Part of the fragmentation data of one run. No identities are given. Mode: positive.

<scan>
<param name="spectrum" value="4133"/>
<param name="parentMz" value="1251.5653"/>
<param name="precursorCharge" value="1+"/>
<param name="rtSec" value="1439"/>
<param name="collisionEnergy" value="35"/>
<mass>705.754 1010.220 1116.709</mass>
<ab>19 31 100</ab>
</scan>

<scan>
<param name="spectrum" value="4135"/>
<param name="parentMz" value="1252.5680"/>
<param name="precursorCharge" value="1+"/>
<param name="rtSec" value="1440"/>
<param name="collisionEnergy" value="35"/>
<mass>569.623 729.476 992.709 1028.841 1062.706</mass>
<ab>84 100 37 73 26</ab>
</scan>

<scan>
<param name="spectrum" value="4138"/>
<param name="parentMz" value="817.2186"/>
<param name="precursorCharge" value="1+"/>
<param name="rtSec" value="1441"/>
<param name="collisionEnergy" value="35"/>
<mass>309.211 332.155 347.105 389.051 434.263 509.121 637.255 655.178 686.835 743.488 799.828 800.944 802.019</mass>
<ab>19 14 100 5 5 6 5 5 21 5 9 6 5</ab>
</scan>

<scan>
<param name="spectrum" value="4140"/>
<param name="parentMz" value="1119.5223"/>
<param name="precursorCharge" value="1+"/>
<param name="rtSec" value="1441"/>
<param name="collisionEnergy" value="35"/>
<mass>795.257 943.172</mass>
<ab>70 100</ab>
</scan>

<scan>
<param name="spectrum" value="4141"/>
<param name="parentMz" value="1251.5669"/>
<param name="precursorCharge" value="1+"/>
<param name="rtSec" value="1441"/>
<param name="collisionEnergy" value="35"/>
<mass>927.115 1089.476</mass>
<ab>57 100</ab>
</scan>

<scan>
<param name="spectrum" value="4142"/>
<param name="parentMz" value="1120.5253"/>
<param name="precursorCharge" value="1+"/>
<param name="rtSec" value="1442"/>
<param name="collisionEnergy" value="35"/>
<mass>402.331 477.297 840.213 847.248 1093.675</mass>
<ab>82 100 88 45 57</ab>
</scan>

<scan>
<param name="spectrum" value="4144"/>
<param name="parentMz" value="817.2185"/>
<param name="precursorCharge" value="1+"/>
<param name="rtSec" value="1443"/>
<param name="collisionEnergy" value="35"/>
<mass>309.089 332.264 347.091 439.809 462.176 491.251 508.882 509.497 637.433 672.821 678.532 686.724 726.081 743.747 780.048 781.214 784.987 794.282 794.963 799.107 799.877</mass>
<ab>51 21 100 9 4 14 13 8 7 8 11 15 14 9 26 4 7 5 9 13 6</ab>
</scan>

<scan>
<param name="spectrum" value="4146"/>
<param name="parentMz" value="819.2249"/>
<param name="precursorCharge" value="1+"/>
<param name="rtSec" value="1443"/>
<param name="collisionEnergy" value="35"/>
<mass>347.215 349.228 396.308 472.195 510.767 643.190 665.906 672.426 680.168 722.630 727.679 735.831 736.740 737.471 744.649 767.835 777.900 778.636 780.503 781.183 786.969 801.739</mass>
<ab>33 13 13 19 19 11 20 16 35 45 17 51 41 42 58 31 41 42 12 14 100 34</ab>
</scan>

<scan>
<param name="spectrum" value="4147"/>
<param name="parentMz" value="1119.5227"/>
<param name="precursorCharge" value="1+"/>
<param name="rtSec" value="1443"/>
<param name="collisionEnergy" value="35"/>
<mass>704.391 833.719 839.129 859.504 867.334 996.581 1057.337 1102.490</mass>
<ab>19 28 100 19 39 97 52 30</ab>
</scan>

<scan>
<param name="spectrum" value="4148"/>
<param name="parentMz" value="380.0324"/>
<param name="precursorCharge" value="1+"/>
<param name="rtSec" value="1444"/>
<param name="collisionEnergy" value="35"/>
<mass>310.011 310.991 311.947</mass>
<ab>9 33 100</ab>
</scan>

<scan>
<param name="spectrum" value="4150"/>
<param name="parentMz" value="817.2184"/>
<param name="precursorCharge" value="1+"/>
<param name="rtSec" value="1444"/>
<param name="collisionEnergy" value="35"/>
<mass>309.198 332.116 347.128 389.087 476.188 491.241 554.206 569.251 620.980 627.299 685.833 686.938 709.052 729.474 734.672 743.500 777.406 779.937 785.162 790.951 798.910 800.355</mass>
<ab>20 23 100 20 4 15 7 7 6 4 6 6 5 6 7 6 6 16 12 5 10 8</ab>
</scan>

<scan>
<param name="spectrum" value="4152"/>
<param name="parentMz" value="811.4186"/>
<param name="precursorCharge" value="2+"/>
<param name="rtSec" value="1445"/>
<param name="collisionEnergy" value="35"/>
<mass>666.079 666.838 680.061 681.010 722.346 723.016 727.630 736.586 737.509 788.082 788.912 793.534 994.314 995.340 1065.342 1066.394 1164.499 1165.521 1166.468 1221.500 1222.496</mass>
<ab>21 5 69 11 8 13 6 100 18 16 5 8 4 5 7 7 18 14 6 9 9</ab>
</scan>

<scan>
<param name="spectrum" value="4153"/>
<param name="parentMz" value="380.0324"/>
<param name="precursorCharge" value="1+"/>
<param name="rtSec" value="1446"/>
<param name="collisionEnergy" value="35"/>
<mass>310.070 311.083 312.003</mass>
<ab>11 34 100</ab>
</scan>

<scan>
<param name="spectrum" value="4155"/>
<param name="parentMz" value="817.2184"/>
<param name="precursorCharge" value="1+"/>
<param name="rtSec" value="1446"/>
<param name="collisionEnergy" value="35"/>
<mass>309.144 317.093 332.111 347.098 389.143 438.007 491.273 509.112 686.842 726.513 729.956 742.990 758.463 794.975 798.943</mass>
<ab>50 4 18 100 6 5 5 5 5 20 8 28 4 4 6</ab>
</scan>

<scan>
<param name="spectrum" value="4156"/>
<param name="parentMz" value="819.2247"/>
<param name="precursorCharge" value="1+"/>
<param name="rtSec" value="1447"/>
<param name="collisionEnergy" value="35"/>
<mass>507.129 657.623 665.730 666.368 666.991 673.926 679.696 680.514 687.768 688.626 736.589 737.685 743.687 744.735 745.474 778.026 778.896 786.261 786.921 787.558 800.693 801.404</mass>
<ab>11 12 26 20 11 11 88 45 37 24 100 20 12 55 26 49 17 36 55 38 28 30</ab>
</scan>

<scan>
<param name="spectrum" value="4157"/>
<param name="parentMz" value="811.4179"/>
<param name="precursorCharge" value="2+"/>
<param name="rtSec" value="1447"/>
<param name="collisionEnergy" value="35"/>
<mass>308.127 666.079 666.948 680.057 680.877 722.577 723.502 728.663 736.268 736.981 787.740 788.359 793.121 793.955 994.392 1065.373 1066.390 1164.476 1165.442 1166.609 1221.469 1222.512</mass>
<ab>5 34 6 100 12 23 6 6 68 76 7 12 11 6 5 13 10 27 23 6 13 14</ab>
</scan>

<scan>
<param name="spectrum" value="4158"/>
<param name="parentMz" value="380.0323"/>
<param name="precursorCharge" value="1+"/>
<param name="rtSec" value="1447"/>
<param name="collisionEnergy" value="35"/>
<mass>310.206 311.167 312.012</mass>
<ab>12 38 100</ab>
</scan>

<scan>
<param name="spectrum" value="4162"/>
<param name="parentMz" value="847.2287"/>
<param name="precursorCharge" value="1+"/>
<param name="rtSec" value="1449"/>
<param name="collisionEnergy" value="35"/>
<mass>286.942 331.956 339.128 347.238 352.790 389.154 471.017 490.250 504.390 581.099 623.187 640.773 701.961 707.260 715.893 716.837 757.572 772.216 810.545 821.945 828.870 833.813</mass>
<ab>8 15 25 100 10 10 5 5 5 5 5 8 6 4 21 11 9 24 8 8 15 12</ab>
</scan>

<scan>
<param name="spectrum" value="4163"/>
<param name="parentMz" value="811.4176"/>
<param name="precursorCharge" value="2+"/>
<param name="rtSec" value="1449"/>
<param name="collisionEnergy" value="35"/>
<mass>665.796 666.556 680.075 681.004 722.695 727.661 736.584 737.458 787.810 788.501 793.066 794.067 994.407 1065.469 1066.492 1164.435 1165.495 1166.581 1221.533 1222.477</mass>
<ab>10 18 64 11 18 8 100 19 7 11 6 5 5 10 4 19 14 4 10 7</ab>
</scan>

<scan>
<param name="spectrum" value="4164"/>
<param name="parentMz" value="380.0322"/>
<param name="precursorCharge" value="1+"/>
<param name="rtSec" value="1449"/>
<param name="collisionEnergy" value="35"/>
<mass>310.009 311.047 311.983</mass>
<ab>8 33 100</ab>
</scan>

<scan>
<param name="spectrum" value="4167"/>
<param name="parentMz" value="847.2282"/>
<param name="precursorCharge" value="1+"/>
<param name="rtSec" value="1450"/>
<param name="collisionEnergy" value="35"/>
<mass>321.158 332.142 339.188 347.163 389.102 490.993 509.036 613.745 629.616 665.413 680.338 684.882 715.999 723.080 758.444 763.504 772.516 799.795 811.068 824.085 828.186 829.033</mass>
<ab>5 38 23 100 4 10 13 7 6 5 5 9 17 4 8 10 24 5 5 9 12 5</ab>
</scan>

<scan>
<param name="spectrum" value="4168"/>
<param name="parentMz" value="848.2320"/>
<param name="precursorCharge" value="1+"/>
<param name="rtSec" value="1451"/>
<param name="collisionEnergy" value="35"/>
<mass>321.108 332.175 339.122 347.089 389.121 491.158 500.862 509.178</mass>
<ab>7 19 45 100 9 6 4 4</ab>
</scan>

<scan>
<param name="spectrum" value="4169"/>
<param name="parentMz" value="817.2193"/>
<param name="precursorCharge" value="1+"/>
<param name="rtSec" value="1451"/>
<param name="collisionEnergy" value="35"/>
<mass>308.953 323.175 339.182 347.171 359.200 460.176 520.138 553.264 555.281 578.728 618.299 655.164 684.329 686.146 687.015 729.713 743.364 757.861 763.457 790.282 794.653 798.171</mass>
<ab>47 23 21 72 17 46 23 22 24 37 19 22 20 45 100 25 32 35 19 25 52 37</ab>
</scan>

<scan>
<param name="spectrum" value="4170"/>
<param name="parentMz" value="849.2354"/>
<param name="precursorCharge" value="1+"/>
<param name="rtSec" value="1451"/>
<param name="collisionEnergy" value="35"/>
<mass>271.220 293.131 341.146 347.020 389.380 391.105 398.143 457.250 513.996 551.966 601.059 622.382 623.742 642.449 657.629 673.000 687.184 744.425 751.830 783.909 804.173 830.954</mass>
<ab>26 36 59 60 37 55 37 34 20 22 44 42 33 18 100 36 93 68 18 42 37 61</ab>
</scan>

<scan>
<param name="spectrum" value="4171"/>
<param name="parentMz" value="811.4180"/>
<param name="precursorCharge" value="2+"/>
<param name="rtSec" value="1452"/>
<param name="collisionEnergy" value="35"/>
<mass>665.768 666.446 680.149 680.980 722.305 723.075 727.677 736.619 737.445 788.072 793.224 994.387 1065.351 1066.451 1164.466 1165.451 1166.471 1221.484 1222.502</mass>
<ab>8 19 72 16 6 11 6 100 19 16 10 5 7 8 15 16 4 9 10</ab>
</scan>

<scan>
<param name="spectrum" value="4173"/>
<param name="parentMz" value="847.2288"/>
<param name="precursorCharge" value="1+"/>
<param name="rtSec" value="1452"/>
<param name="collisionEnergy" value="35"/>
<mass>285.991 332.305 339.153 347.096 347.703 359.151 389.162 413.220 455.164 472.963 491.265 509.039 652.461 685.017 710.053 713.123 715.780 716.611 758.321 772.370 810.823 828.703</mass>
<ab>11 22 19 81 12 16 100 16 11 12 47 31 11 24 12 12 60 10 13 62 14 15</ab>
</scan>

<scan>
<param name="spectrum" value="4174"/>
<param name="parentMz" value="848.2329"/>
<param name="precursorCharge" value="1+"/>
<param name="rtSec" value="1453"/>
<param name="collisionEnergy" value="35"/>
<mass>332.117 338.994 347.076 389.203 491.096 508.987</mass>
<ab>19 45 100 8 7 6</ab>
</scan>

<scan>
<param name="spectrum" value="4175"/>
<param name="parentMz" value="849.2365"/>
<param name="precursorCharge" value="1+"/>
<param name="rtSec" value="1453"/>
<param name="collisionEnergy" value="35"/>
<mass>357.096 389.370 421.856 501.377 530.889 617.288 687.085 720.173 725.741 766.297 782.032 797.332 821.169</mass>
<ab>21 45 37 19 19 77 11 18 50 37 96 100 8</ab>
</scan>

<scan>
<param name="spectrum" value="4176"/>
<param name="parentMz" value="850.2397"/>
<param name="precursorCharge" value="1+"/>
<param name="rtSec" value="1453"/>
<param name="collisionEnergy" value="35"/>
<mass>347.242 389.007 392.380 403.209 469.854 489.496 490.974 541.159 548.439 591.876 680.815 681.432 686.994 727.030 730.359 758.602 773.164 800.390 806.479 817.239 821.741 831.939</mass>
<ab>86 27 24 17 23 30 36 45 22 28 79 16 20 26 40 52 20 19 100 57 60 89</ab>
</scan>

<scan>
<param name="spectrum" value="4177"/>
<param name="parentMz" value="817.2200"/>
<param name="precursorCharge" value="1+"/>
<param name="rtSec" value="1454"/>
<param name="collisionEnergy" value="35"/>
<mass>299.041 323.058 332.234 339.199 347.154 373.752 488.027 538.313 555.295 647.130 654.772 670.407 672.837 686.875 722.411 729.354 742.331 743.370 757.069 796.788 798.124 802.336</mass>
<ab>40 40 20 26 94 23 21 33 23 20 28 19 19 100 26 19 70 85 69 21 37 83</ab>
</scan>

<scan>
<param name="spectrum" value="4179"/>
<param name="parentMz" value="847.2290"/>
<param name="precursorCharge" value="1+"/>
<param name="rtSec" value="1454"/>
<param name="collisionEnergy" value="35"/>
<mass>277.236 321.026 339.036 347.075 389.219 394.329 412.982 437.165 491.153 501.187 579.606 652.444 667.152 681.372 685.132 716.091 718.527 772.236 781.561 823.933 827.700 829.030</mass>
<ab>7 7 9 100 45 5 9 7 10 6 7 10 26 8 5 19 11 19 5 15 10 6</ab>
</scan>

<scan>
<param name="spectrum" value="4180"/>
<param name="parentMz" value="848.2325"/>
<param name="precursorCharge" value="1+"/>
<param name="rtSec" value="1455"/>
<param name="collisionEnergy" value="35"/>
<mass>321.100 332.068 333.168 339.019 340.072 347.096 348.197 389.043 491.170 500.987 508.965</mass>
<ab>6 14 6 43 7 100 23 8 6 4 6</ab>
</scan>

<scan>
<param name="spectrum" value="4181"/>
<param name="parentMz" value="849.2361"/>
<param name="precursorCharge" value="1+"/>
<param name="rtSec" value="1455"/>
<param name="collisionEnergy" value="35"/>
<mass>346.873 348.273 389.190 390.352 523.397 570.976 584.161 602.226 623.171 632.854 646.234 687.194 710.116 820.012 821.505 822.966 831.109 832.659</mass>
<ab>52 46 16 19 33 13 100 9 18 27 26 23 18 16 19 39 19 57</ab>
</scan>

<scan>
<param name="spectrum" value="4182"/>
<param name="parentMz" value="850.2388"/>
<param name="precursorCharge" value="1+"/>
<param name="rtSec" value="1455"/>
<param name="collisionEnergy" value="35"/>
<mass>281.093 283.134 342.253 347.266 348.032 401.222 429.284 485.308 590.250 618.070 657.243 674.082 692.037 723.469 728.384 730.555 797.960 812.898 817.430 818.414 828.965 832.001</mass>
<ab>25 19 100 45 28 28 34 15 28 95 26 47 58 29 15 21 17 30 39 38 98 14</ab>
</scan>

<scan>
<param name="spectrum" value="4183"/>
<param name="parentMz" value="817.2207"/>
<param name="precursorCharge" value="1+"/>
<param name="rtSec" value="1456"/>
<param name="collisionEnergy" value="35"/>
<mass>309.099 317.288 331.287 332.063 347.155 537.945 629.031 631.613 654.764 672.790 686.633 729.378 743.989 794.931 800.820</mass>
<ab>13 16 7 19 100 6 5 9 4 8 9 7 14 10 20</ab>
</scan>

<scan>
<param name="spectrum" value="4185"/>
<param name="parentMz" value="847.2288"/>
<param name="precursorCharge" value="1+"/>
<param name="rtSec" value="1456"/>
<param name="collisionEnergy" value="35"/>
<mass>332.233 339.002 347.107 389.172 439.389 455.023 491.030 496.335 501.178 509.129 666.966 715.396 727.468 737.059 757.408 758.215 759.019 762.969 772.574 815.349 828.753 829.907</mass>
<ab>12 66 100 32 15 7 16 9 9 17 29 25 10 16 7 10 13 13 23 12 13 8</ab>
</scan>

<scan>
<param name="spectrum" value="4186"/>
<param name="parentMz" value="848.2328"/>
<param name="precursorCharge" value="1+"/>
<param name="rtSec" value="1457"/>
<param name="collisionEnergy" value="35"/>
<mass>332.108 339.032 347.116 389.245 500.896 508.936</mass>
<ab>18 47 100 11 5 7</ab>
</scan>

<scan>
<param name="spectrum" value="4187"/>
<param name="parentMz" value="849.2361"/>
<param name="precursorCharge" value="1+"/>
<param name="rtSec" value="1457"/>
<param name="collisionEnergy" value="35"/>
<mass>331.191 333.996 349.268 407.388 460.353 492.231 502.414 548.061 581.015 583.511 637.120 673.183 710.579 786.347 797.774 831.154 831.833</mass>
<ab>15 5 24 37 5 11 30 12 36 9 21 26 30 9 100 8 32</ab>
</scan>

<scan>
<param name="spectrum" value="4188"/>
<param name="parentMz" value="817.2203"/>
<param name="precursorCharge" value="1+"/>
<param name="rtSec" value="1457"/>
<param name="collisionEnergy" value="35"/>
<mass>309.161 330.975 332.128 347.152 389.198 491.333 687.021 734.770 743.343 799.052</mass>
<ab>17 6 20 100 8 5 7 8 10 10</ab>
</scan>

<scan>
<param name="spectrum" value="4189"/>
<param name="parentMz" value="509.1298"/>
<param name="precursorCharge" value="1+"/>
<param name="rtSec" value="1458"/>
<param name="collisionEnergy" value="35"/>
<mass>347.105</mass>
<ab>100</ab>
</scan>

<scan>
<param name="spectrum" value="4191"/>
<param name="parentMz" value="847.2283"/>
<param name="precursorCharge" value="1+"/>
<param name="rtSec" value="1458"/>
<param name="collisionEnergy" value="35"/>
<mass>321.078 338.988 347.134 389.248 413.031 438.222 455.129 490.661 508.949 519.591 607.176 667.270 680.826 684.196 685.274 686.374 737.148 753.347 758.471 764.074 772.420 828.947</mass>
<ab>10 30 100 27 41 12 32 13 15 19 21 32 29 22 18 15 31 17 18 19 37 61</ab>
</scan>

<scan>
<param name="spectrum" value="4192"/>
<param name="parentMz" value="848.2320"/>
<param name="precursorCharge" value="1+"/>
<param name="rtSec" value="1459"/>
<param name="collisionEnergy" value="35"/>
<mass>332.105 339.067 347.085 389.079 491.177 508.754 684.986 785.387 829.263</mass>
<ab>16 35 100 7 5 5 5 5 6</ab>
</scan>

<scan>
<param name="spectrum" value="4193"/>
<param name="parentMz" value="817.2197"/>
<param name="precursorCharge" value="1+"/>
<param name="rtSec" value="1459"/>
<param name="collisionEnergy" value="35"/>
<mass>309.060 332.151 347.096 508.835 686.979</mass>
<ab>13 14 100 4 5</ab>
</scan>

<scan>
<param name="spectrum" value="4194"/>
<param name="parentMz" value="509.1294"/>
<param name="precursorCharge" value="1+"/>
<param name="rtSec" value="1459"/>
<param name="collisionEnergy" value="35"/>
<mass>333.099 347.082</mass>
<ab>17 100</ab>
</scan>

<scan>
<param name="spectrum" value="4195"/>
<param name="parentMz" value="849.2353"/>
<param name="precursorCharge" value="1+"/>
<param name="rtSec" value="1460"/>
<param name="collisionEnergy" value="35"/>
<mass>325.219 346.958 348.117 386.203 413.157 507.091 517.333 540.883 564.997 637.332 672.531 673.324 697.983 701.425 710.342 742.041 775.174 780.425 799.267 817.297 830.378 832.192</mass>
<ab>29 59 55 15 33 35 36 26 49 31 33 33 35 25 35 20 77 31 53 100 80 17</ab>
</scan>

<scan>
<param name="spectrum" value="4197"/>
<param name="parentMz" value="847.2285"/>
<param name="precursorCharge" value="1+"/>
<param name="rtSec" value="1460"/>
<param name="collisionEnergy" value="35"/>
<mass>321.213 332.125 339.004 347.108 389.247 491.195 685.173 829.002</mass>
<ab>8 14 32 100 5 6 7 7</ab>
</scan>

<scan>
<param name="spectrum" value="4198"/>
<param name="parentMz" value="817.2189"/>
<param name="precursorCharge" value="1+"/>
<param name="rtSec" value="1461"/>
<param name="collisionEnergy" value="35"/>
<mass>308.998 317.013 332.116 347.197 362.326 389.267 391.252 392.160 649.951 686.912 743.427 799.125</mass>
<ab>13 5 15 100 6 6 6 9 4 18 5 7</ab>
</scan>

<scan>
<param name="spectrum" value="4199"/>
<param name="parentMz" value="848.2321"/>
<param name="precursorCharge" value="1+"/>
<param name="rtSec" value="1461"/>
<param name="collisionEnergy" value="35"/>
<mass>332.107 339.139 347.098 348.130 394.217 492.369 509.497 529.249 583.500 672.417 685.937 706.024 716.649 759.883 786.655 788.388 809.793 816.550 817.548 822.749 827.392 834.506</mass>
<ab>49 75 100 80 24 29 23 25 33 51 48 28 36 24 24 27 29 28 26 33 34 26</ab>
</scan>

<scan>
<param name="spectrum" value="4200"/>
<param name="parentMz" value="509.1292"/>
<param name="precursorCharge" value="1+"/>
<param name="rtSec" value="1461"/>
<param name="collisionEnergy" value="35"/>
<mass>333.093 347.110</mass>
<ab>100 69</ab>
</scan>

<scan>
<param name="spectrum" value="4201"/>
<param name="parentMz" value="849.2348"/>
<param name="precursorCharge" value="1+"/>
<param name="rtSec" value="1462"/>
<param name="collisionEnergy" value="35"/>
<mass>332.135 334.142 347.123 401.166 469.202 510.040 518.815 543.376 548.346 584.065 591.364 672.562 673.323 686.995 728.453 732.206 792.909 810.344 817.532 826.026 830.356 831.060</mass>
<ab>22 34 56 21 31 42 29 22 26 22 52 57 33 30 34 43 44 54 100 50 22 37</ab>
</scan>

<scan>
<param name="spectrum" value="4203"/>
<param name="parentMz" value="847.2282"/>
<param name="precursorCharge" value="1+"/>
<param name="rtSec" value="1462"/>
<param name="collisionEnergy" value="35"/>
<mass>321.127 332.017 339.122 347.118 491.077 508.903</mass>
<ab>4 19 26 100 6 5</ab>
</scan>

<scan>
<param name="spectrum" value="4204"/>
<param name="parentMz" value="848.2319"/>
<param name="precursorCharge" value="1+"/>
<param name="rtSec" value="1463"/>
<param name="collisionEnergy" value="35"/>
<mass>317.175 332.135 339.181 347.138 348.091 389.071 491.120 492.061 508.923 518.485 685.235 772.883 828.889</mass>
<ab>4 17 39 100 6 12 5 5 8 5 9 6 6</ab>
</scan>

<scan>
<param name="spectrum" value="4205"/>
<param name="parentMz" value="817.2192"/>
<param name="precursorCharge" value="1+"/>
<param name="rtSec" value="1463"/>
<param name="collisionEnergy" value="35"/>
<mass>308.796 332.349 340.288 347.137 390.938 392.203 477.050 509.365 570.368 631.497 640.162 678.583 686.845 708.726 729.553 736.674 743.448 755.500 781.613 784.305 799.070 800.923</mass>
<ab>13 21 28 100 90 84 9 17 9 11 11 19 30 8 11 10 33 10 35 14 20 12</ab>
</scan>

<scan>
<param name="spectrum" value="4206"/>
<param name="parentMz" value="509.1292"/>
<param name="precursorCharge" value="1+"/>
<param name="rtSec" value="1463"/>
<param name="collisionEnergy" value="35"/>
<mass>333.060 347.178</mass>
<ab>100 15</ab>
</scan>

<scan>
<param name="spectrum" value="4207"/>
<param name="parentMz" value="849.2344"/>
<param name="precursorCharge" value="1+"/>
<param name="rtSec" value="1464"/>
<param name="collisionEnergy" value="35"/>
<mass>248.159 322.981 327.214 333.302 339.180 340.041 346.933 348.238 349.291 511.328 596.908 655.165 657.529 659.311 663.916 704.339 755.290 769.582 808.470 816.916 831.184 834.051</mass>
<ab>24 32 33 17 27 52 15 51 57 24 100 20 18 20 20 14 23 21 75 22 34 16</ab>
</scan>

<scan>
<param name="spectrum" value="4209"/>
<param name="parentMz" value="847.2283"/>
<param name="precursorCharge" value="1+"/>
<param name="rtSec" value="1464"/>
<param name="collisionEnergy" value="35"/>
<mass>332.231 339.091 347.071 389.124 508.944 828.862</mass>
<ab>21 23 100 5 5 6</ab>
</scan>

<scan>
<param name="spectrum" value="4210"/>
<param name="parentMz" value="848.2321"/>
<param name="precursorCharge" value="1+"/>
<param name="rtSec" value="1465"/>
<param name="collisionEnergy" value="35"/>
<mass>291.148 323.255 332.205 339.189 340.265 347.072 348.181 394.100 484.943 486.321 492.056 509.014 518.485 662.714 680.179 681.168 685.103 773.259 830.265</mass>
<ab>5 4 18 12 18 100 22 30 5 5 5 8 7 10 5 5 14 13 9</ab>
</scan>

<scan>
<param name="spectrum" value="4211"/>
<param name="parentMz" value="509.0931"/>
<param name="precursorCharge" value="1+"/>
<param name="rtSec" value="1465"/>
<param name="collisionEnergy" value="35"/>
<mass>333.041 347.148</mass>
<ab>100 8</ab>
</scan>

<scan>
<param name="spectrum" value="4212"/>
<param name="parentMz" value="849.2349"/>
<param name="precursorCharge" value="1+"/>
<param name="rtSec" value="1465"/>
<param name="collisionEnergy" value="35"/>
<mass>347.074 348.128 394.057 396.408 428.461 490.261 491.264 492.364 510.267 634.903 674.543 684.828 687.303 712.282 767.670 798.850 801.296 814.168 817.357 818.674 831.093 833.614</mass>
<ab>60 93 19 26 23 29 20 33 20 31 70 18 31 42 100 44 29 18 36 45 39 46</ab>
</scan>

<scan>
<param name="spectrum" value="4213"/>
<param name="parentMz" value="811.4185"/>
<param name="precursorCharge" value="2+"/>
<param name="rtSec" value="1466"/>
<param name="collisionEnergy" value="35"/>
<mass>666.069 679.822 680.483 722.646 727.614 736.572 737.464 788.059 793.130 793.960 994.386 1065.407 1066.427 1164.437 1165.457 1221.511 1222.514</mass>
<ab>24 37 37 17 5 100 17 15 8 5 4 9 5 19 12 9 8</ab>
</scan>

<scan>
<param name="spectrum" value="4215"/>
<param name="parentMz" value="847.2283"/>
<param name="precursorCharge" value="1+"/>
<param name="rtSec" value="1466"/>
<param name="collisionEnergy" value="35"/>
<mass>317.035 332.119 339.211 347.153 389.300 394.158 679.958 685.141 773.016 828.953 831.788</mass>
<ab>5 15 23 100 8 9 4 10 7 5 9</ab>
</scan>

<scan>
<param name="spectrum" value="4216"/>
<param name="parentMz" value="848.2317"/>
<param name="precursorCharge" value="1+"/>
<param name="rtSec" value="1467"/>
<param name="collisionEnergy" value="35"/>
<mass>291.065 323.265 332.303 339.023 340.173 347.168 376.407 389.110 394.227 473.108 490.369 491.278 492.334 518.196 547.454 680.184 685.166 686.272 767.323 772.329 815.156 818.847</mass>
<ab>24 38 24 10 10 88 10 10 52 11 15 13 35 87 12 42 100 21 15 13 17 12</ab>
</scan>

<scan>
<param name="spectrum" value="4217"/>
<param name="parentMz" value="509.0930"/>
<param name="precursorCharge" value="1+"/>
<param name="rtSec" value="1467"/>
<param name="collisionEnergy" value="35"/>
<mass>333.037 347.204</mass>
<ab>100 7</ab>
</scan>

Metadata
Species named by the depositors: Spinacia oleracea
MS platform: LTQ-FT (Thermo Fisher Scientific)
This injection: treatment: no film; tissue: leaf; cultivar: Wasesaradaakari; organism: Spinacia oleracea
Accession: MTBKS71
